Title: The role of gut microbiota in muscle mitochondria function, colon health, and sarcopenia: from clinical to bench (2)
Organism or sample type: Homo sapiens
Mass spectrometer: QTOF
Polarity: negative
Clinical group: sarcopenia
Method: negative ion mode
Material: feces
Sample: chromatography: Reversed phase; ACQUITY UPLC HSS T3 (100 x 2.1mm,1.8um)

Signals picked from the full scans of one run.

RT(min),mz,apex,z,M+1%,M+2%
4.87,437.971,2.9e2,-,-,-
4.88,363.144,5.1e2,-,-,-
4.88,355.176,4.5e2,-,-,-
4.88,427.100,4.1e2,-,-,-
4.88,485.274,3.2e2,-,-,-
4.88,281.102,1.1e3,-,-,-
4.88,479.227,1.0e3,-,-,-
4.88,583.180,4.3e2,-,-,-
4.88,1036.991,3.3e2,-,-,-
4.89,257.166,1.1e3,-,-,-
4.89,428.202,7.7e2,-,-,-
4.89,401.183,6.5e2,-,-,-
4.89,358.093,5.5e2,-,-,-
4.89,473.949,5.0e2,-,-,-
4.89,475.945,4.5e2,-,-,-
4.89,115.077,4.3e2,-,-,-
4.89,385.134,3.9e2,-,-,-
4.89,371.155,3.6e2,-,-,-
4.89,467.263,3.2e2,-,-,-
4.90,486.223,7.8e2,-,-,-
4.90,289.192,6.4e2,-,-,-
4.90,484.208,6.1e2,-,-,-
4.90,568.195,5.7e2,-,-,-
4.90,333.181,4.6e2,-,-,-
4.90,414.166,4.3e2,-,-,-
4.90,233.063,3.0e2,-,-,-
4.91,506.204,7.8e2,-,-,-
4.92,485.219,8.1e2,-,-,-
4.92,139.112,4.7e2,-,-,-
4.92,349.174,4.4e2,-,-,-
4.92,567.298,2.6e2,-,-,-
4.93,287.176,4.9e2,-,-,-
4.93,271.154,4.2e2,-,-,-
4.93,311.055,4.0e2,-,-,-
4.93,283.061,2.9e2,-,-,-
4.93,546.254,8.3e2,-,-,-
4.93,255.150,7.9e2,-,-,-
4.93,331.166,5.4e2,-,-,-
4.93,399.169,4.9e2,-,-,-
4.93,500.201,4.2e2,-,-,-
4.93,426.185,3.7e2,-,-,-
4.94,483.258,1.2e3,1,28,-
4.94,406.114,4.7e2,-,-,-
4.94,407.279,3.2e2,-,-,-
4.94,243.898,2.8e2,-,-,-
4.95,234.113,6.1e2,-,-,-
4.95,373.185,5.4e2,-,-,-
4.95,408.221,3.3e2,-,-,-
4.96,345.227,6.3e2,-,-,-
4.96,159.103,5.3e2,-,-,-
4.96,481.242,3.7e2,-,-,-
4.96,323.159,3.7e2,-,-,-
4.97,623.342,5.4e2,-,-,-
4.97,78.960,3.9e2,-,-,-
4.98,232.561,3.8e2,-,-,-
4.98,687.269,2.9e2,-,-,-
4.98,413.163,1.2e3,-,-,-
4.98,319.190,1.1e3,-,-,-
4.98,138.019,9.3e2,-,-,-
4.98,491.284,7.5e2,-,-,-
4.98,139.113,4.6e2,-,-,-
4.98,220.845,3.2e2,-,-,-
4.99,467.264,4.2e2,-,-,-
4.99,325.977,3.1e2,-,-,-
5.00,141.868,1.3e3,-,-,-
5.00,359.207,7.0e2,-,-,-
5.00,387.178,3.3e2,-,-,-
5.01,605.295,4.4e2,-,-,-
5.01,529.161,4.0e2,-,-,-
5.02,483.235,3.7e2,-,-,-
5.03,424.070,6.8e2,-,-,-
5.03,227.128,3.3e2,-,-,-
5.03,414.130,8.4e2,-,-,-
5.03,183.103,5.8e2,-,-,-
5.03,396.119,4.2e2,-,-,-
5.04,387.110,5.7e2,-,-,-
5.04,363.944,3.3e2,-,-,-
5.06,481.242,6.7e2,-,-,-
5.06,387.184,6.1e2,-,-,-
5.06,581.166,3.9e2,-,-,-
5.07,515.240,1.2e3,1,32,46
5.07,273.170,5.5e2,-,-,-
5.08,193.087,1.1e3,-,-,-
5.08,657.315,2.8e2,-,-,-
5.09,565.320,1.0e3,-,-,-
5.09,363.144,5.1e2,-,-,-
5.09,383.165,5.0e2,-,-,-
5.09,981.015,3.6e2,-,-,-
5.09,301.165,3.5e2,-,-,-
5.10,333.170,7.0e2,-,-,-
5.10,528.242,4.6e2,-,-,-
5.10,213.113,4.5e2,-,-,-
5.11,505.255,1.2e3,-,-,-
5.11,347.149,7.8e2,-,-,-
5.11,353.196,7.0e2,-,-,-
5.11,507.255,4.7e2,-,-,-
5.11,450.296,3.8e2,-,-,-
5.11,554.256,3.5e2,-,-,-
5.11,461.187,3.3e2,-,-,-
5.11,463.206,3.0e2,-,-,-
5.12,567.247,6.9e2,-,-,-
5.12,530.258,6.1e2,-,-,-
5.13,257.045,7.5e2,-,-,-
5.13,484.207,4.3e2,-,-,-
5.13,285.171,3.8e2,-,-,-
5.13,501.166,3.5e2,-,-,-
5.13,467.264,1.2e3,-,-,-
5.13,295.061,6.4e2,-,-,-
5.13,243.160,4.3e2,-,-,-
5.13,220.845,3.4e2,-,-,-
5.13,217.850,3.2e2,-,-,-
5.14,503.180,4.7e2,-,-,-
5.14,193.816,4.1e2,-,-,-
5.14,467.203,3.8e2,-,-,-
5.14,499.151,3.2e2,-,-,-
5.14,503.236,2.7e2,-,-,-
5.15,304.077,9.5e2,-,-,-
5.15,329.103,4.6e2,-,-,-
5.15,311.149,4.1e2,-,-,-
5.15,173.082,2.9e2,-,-,-
5.16,203.832,4.3e2,-,-,-
5.16,125.874,4.0e2,-,-,-
5.16,357.191,3.8e2,-,-,-
5.16,158.846,2.6e2,-,-,-
5.16,91.056,2.5e2,-,-,-
5.16,560.131,2.5e2,-,-,-
5.17,143.865,9.7e2,-,-,-
5.17,481.242,7.2e2,-,-,-
5.17,173.013,3.5e2,-,-,-
5.17,528.280,3.0e2,-,-,-
5.17,413.164,2.8e2,-,-,-
5.18,189.957,3.5e2,-,-,-
5.18,222.835,3.3e2,-,-,-
5.18,223.840,5.4e2,-,-,-
5.18,427.232,3.1e2,-,-,-
5.19,517.315,4.3e2,-,-,-
5.19,429.247,4.1e2,-,-,-
5.19,198.069,3.5e2,-,-,-
5.19,241.144,3.5e2,-,-,-
5.20,78.960,3.6e2,-,-,-
5.20,485.219,3.4e2,-,-,-
5.20,201.025,3.1e2,-,-,-
5.20,363.941,2.5e2,-,-,-
5.21,293.139,5.0e2,-,-,-
5.22,401.211,3.1e2,-,-,-
5.22,983.989,3.1e2,-,-,-
5.23,425.253,6.3e2,-,-,-
5.23,174.121,5.0e2,-,-,-
5.23,483.236,4.3e2,-,-,-
5.23,224.826,3.2e2,-,-,-
5.23,365.196,5.9e2,-,-,-
5.23,528.244,5.1e2,-,-,-
5.23,213.112,3.9e2,-,-,-
5.24,513.224,9.3e2,-,-,-
5.24,465.248,7.2e2,-,-,-
5.24,575.215,5.7e2,-,-,-
5.25,463.269,1.0e3,-,-,-
5.25,168.030,7.4e2,-,-,-
5.25,515.221,4.4e2,-,-,-
5.25,125.874,3.2e2,-,-,-
5.26,526.263,1.0e3,1,31,-
5.26,431.181,3.6e2,-,-,-
5.26,641.272,3.3e2,-,-,-
5.27,605.296,7.7e2,-,-,-
5.27,333.170,3.3e2,-,-,-
5.27,383.208,2.7e2,-,-,-
5.27,579.261,1.2e3,1,28,-
5.27,381.227,5.2e2,-,-,-
5.27,258.819,2.7e2,-,-,-
5.28,307.072,6.8e2,-,-,-
5.28,297.983,4.3e2,-,-,-
5.28,371.204,2.8e2,-,-,-
5.29,113.098,4.7e2,-,-,-
5.29,399.195,2.5e2,-,-,-
5.30,357.190,3.8e2,-,-,-
5.31,407.138,1.1e3,-,-,-
5.31,157.087,6.8e2,-,-,-
5.31,489.216,4.8e2,-,-,-
5.31,215.128,2.8e2,-,-,-
5.32,276.039,1.2e3,-,-,-
5.32,329.128,1.0e3,-,-,-
5.32,253.142,8.5e2,-,-,-
5.32,530.258,8.2e2,-,-,-
5.32,249.021,5.5e2,-,-,-
5.32,443.113,4.0e2,-,-,-
5.32,257.087,3.8e2,-,-,-
5.32,631.273,2.9e2,-,-,-
5.32,421.258,1.1e3,1,32,-
5.32,200.054,7.3e2,-,-,-
5.32,401.253,4.4e2,-,-,-
5.32,585.270,2.7e2,-,-,-
5.33,313.164,4.9e2,-,-,-
5.33,513.166,3.3e2,-,-,-
5.33,385.221,3.2e2,-,-,-
5.34,231.064,8.2e2,-,-,-
5.34,383.153,7.9e2,-,-,-
5.34,267.066,7.2e2,-,-,-
5.34,234.038,4.5e2,-,-,-
5.34,310.024,4.2e2,-,-,-
5.34,311.899,3.8e2,-,-,-
5.34,608.313,3.0e2,-,-,-
5.35,265.050,1.3e3,-,-,-
5.35,387.200,4.5e2,-,-,-
5.35,577.230,4.1e2,-,-,-
5.36,542.259,8.6e2,1,48,-
5.36,515.241,5.5e2,-,-,-
5.36,430.225,3.3e2,-,-,-
5.36,670.307,2.8e2,-,-,-
5.37,365.196,5.8e2,-,-,-
5.37,492.294,6.1e2,-,-,-
5.37,336.071,4.4e2,-,-,-
5.37,243.160,4.4e2,-,-,-
5.37,397.941,3.5e2,-,-,-
5.38,257.082,1.1e3,-,-,-
5.38,271.060,6.7e2,-,-,-
5.38,381.226,5.1e2,-,-,-
5.38,501.257,3.2e2,-,-,-
5.38,433.917,2.9e2,-,-,-
5.39,528.279,6.1e2,-,-,-
5.39,480.031,5.2e2,-,-,-
5.39,482.030,4.9e2,-,-,-
5.39,355.172,3.5e2,-,-,-
5.39,469.278,3.5e2,-,-,-
5.40,347.243,4.0e2,-,-,-
5.40,217.850,3.5e2,-,-,-
5.40,407.173,3.2e2,-,-,-
5.40,110.984,2.7e2,-,-,-
5.41,343.212,8.0e2,-,-,-
5.41,581.279,3.9e2,-,-,-
5.41,158.846,3.4e2,-,-,-
5.42,407.279,4.3e2,-,-,-
5.42,241.144,2.4e2,-,-,-
5.43,485.220,5.4e2,-,-,-
5.43,981.015,3.0e2,-,-,-
5.44,395.242,3.2e2,-,-,-
5.44,258.818,2.9e2,-,-,-
5.46,675.301,9.7e2,-,-,-
5.46,214.145,3.9e2,-,-,-
5.47,430.225,5.8e2,-,-,-
5.47,224.826,3.1e2,-,-,-
5.47,315.087,2.6e2,-,-,-
5.47,411.970,4.2e2,-,-,-
5.47,225.113,3.6e2,-,-,-
5.47,371.206,3.3e2,-,-,-
5.48,469.226,2.8e2,-,-,-
5.49,315.159,6.4e2,-,-,-
5.49,222.831,4.5e2,-,-,-
5.49,643.287,3.0e2,-,-,-
5.49,158.847,2.5e2,-,-,-
5.50,607.312,1.1e3,1,36,-
5.50,348.108,4.1e2,-,-,-
5.50,670.306,3.6e2,-,-,-
5.51,345.227,6.0e2,-,-,-
5.51,409.223,3.1e2,-,-,-
5.52,259.181,8.8e2,-,-,-
5.52,343.160,7.7e2,-,-,-
5.52,319.165,7.2e2,-,-,-
5.52,368.182,6.4e2,-,-,-
5.52,413.165,4.5e2,-,-,-
5.52,407.279,3.5e2,-,-,-
5.52,384.177,8.2e2,-,-,-
5.52,357.158,6.3e2,-,-,-
5.52,591.316,3.5e2,-,-,-
5.52,317.149,3.4e2,-,-,-
5.53,405.263,9.7e2,-,-,-
5.53,271.155,5.0e2,-,-,-
5.53,482.229,4.3e2,-,-,-
5.53,327.217,4.2e2,-,-,-
5.54,395.198,6.5e2,-,-,-
5.54,385.183,5.5e2,-,-,-
5.54,393.190,4.4e2,-,-,-
5.55,611.342,4.3e2,-,-,-
5.56,609.327,5.9e2,-,-,-
5.56,497.347,5.0e2,-,-,-
5.56,456.269,3.8e2,-,-,-
5.56,468.261,3.8e2,-,-,-
5.56,387.236,3.1e2,-,-,-
5.56,325.164,2.9e2,-,-,-
5.57,469.279,4.8e2,-,-,-
5.57,191.035,4.1e2,-,-,-
5.57,429.248,4.1e2,-,-,-
5.57,431.172,2.6e2,-,-,-
5.57,457.278,3.2e2,-,-,-
5.58,467.266,9.5e2,-,-,-
5.58,220.845,4.1e2,-,-,-
5.58,633.290,3.1e2,-,-,-
5.59,531.225,7.4e2,-,-,-
5.59,371.188,7.3e2,-,-,-
5.59,203.832,4.1e2,-,-,-
5.60,395.243,3.1e2,-,-,-
5.60,103.977,2.8e2,-,-,-
5.61,315.180,8.3e2,-,-,-
5.61,197.118,4.3e2,-,-,-
5.61,125.874,3.5e2,-,-,-
5.61,158.847,3.1e2,-,-,-
5.61,981.016,3.0e2,-,-,-
5.62,319.165,2.9e2,-,-,-
5.62,564.316,5.1e2,-,-,-
5.62,411.237,4.8e2,-,-,-
5.62,173.013,3.8e2,-,-,-
5.62,258.819,3.3e2,-,-,-
5.62,635.306,3.0e2,-,-,-
5.62,136.892,2.9e2,-,-,-
5.62,261.171,2.6e2,-,-,-
5.63,439.245,1.1e3,-,-,-
5.63,113.989,3.2e2,-,-,-
5.64,345.228,1.2e3,-,-,-
5.64,487.236,1.1e3,-,-,-
5.64,170.997,1.1e3,-,-,-
5.64,488.242,5.9e2,-,-,-
5.64,172.994,3.9e2,-,-,-
5.64,110.984,2.5e2,-,-,-
5.65,518.201,1.2e3,-,-,-
5.65,501.237,4.6e2,-,-,-
5.65,461.227,2.6e2,-,-,-
5.65,245.895,2.5e2,-,-,-
5.66,491.182,1.1e3,1,40,39
5.66,194.928,7.3e2,-,-,-
5.66,430.225,4.8e2,-,-,-
5.66,465.285,3.9e2,-,-,-
5.66,530.131,3.5e2,-,-,-
5.67,528.134,4.5e2,-,-,-
5.67,567.298,3.7e2,-,-,-
5.67,441.242,4.6e2,-,-,-
5.68,232.561,2.9e2,-,-,-
5.69,397.213,6.0e2,-,-,-
5.70,383.206,5.3e2,-,-,-
5.70,395.199,4.7e2,-,-,-
5.71,164.836,1.2e3,-,-,-
5.71,413.255,9.6e2,-,-,-
5.71,440.274,8.8e2,1,32,-
5.71,391.248,8.7e2,-,-,-
5.71,465.246,3.8e2,-,-,-
5.71,511.325,3.6e2,-,-,-
5.71,257.174,3.3e2,-,-,-
5.72,409.189,4.9e2,-,-,-
5.72,467.299,4.2e2,-,-,-
5.72,359.269,4.0e2,-,-,-
5.72,201.834,6.3e2,-,-,-
5.72,564.316,5.3e2,-,-,-
5.72,470.275,4.0e2,-,-,-
5.73,523.318,1.1e3,-,-,-
5.73,351.180,8.3e2,-,-,-
5.73,550.337,7.1e2,-,-,-
5.73,530.259,4.8e2,-,-,-
5.73,525.314,4.4e2,-,-,-
5.73,405.265,3.9e2,-,-,-
5.73,445.139,3.8e2,-,-,-
5.73,217.850,3.2e2,-,-,-
5.73,229.144,2.9e2,-,-,-
5.73,401.203,2.7e2,-,-,-
5.74,127.113,1.0e3,-,-,-
5.74,364.940,5.8e2,-,-,-
5.74,116.051,4.5e2,-,-,-
5.74,313.109,4.1e2,-,-,-
5.75,160.110,5.0e2,-,-,-
5.75,183.139,4.7e2,-,-,-
5.75,366.938,4.6e2,-,-,-
5.75,218.079,4.4e2,-,-,-
5.76,268.953,3.2e2,-,-,-
5.77,435.238,2.8e2,-,-,-
5.77,179.841,2.8e2,-,-,-
5.77,981.015,2.5e2,-,-,-
5.77,501.318,4.5e2,-,-,-
5.77,983.990,3.7e2,-,-,-
5.78,141.128,3.4e2,-,-,-
5.80,257.175,3.6e2,-,-,-
5.80,351.067,3.0e2,-,-,-
5.81,637.321,8.1e2,-,-,-
5.81,635.306,6.9e2,-,-,-
5.81,681.269,3.3e2,-,-,-
5.82,708.286,6.0e2,-,-,-
5.82,222.830,4.6e2,-,-,-
5.82,413.200,3.2e2,-,-,-
5.82,455.263,3.0e2,-,-,-
5.82,395.242,3.4e2,-,-,-
5.83,409.189,4.8e2,-,-,-
5.84,461.948,5.2e2,-,-,-
5.85,421.977,9.8e2,-,-,-
5.85,443.255,8.8e2,-,-,-
5.85,423.974,7.7e2,-,-,-
5.85,567.297,5.6e2,-,-,-
5.85,342.098,4.6e2,-,-,-
5.85,520.908,3.0e2,-,-,-
5.86,569.312,4.9e2,-,-,-
5.86,514.282,4.5e2,-,-,-
5.86,313.144,3.3e2,-,-,-
5.86,367.208,3.8e2,-,-,-
5.87,392.228,1.2e3,-,-,-
5.87,363.941,3.3e2,-,-,-
5.87,119.948,2.4e2,-,-,-
5.87,194.955,2.4e2,-,-,-
5.88,365.208,7.3e2,-,-,-
5.88,527.265,5.8e2,1,48,-
5.88,487.235,3.1e2,-,-,-
5.88,158.846,2.7e2,-,-,-
5.90,471.241,7.4e2,-,-,-
5.90,401.087,3.9e2,-,-,-
5.91,477.332,8.3e2,-,-,-
5.91,339.180,4.8e2,-,-,-
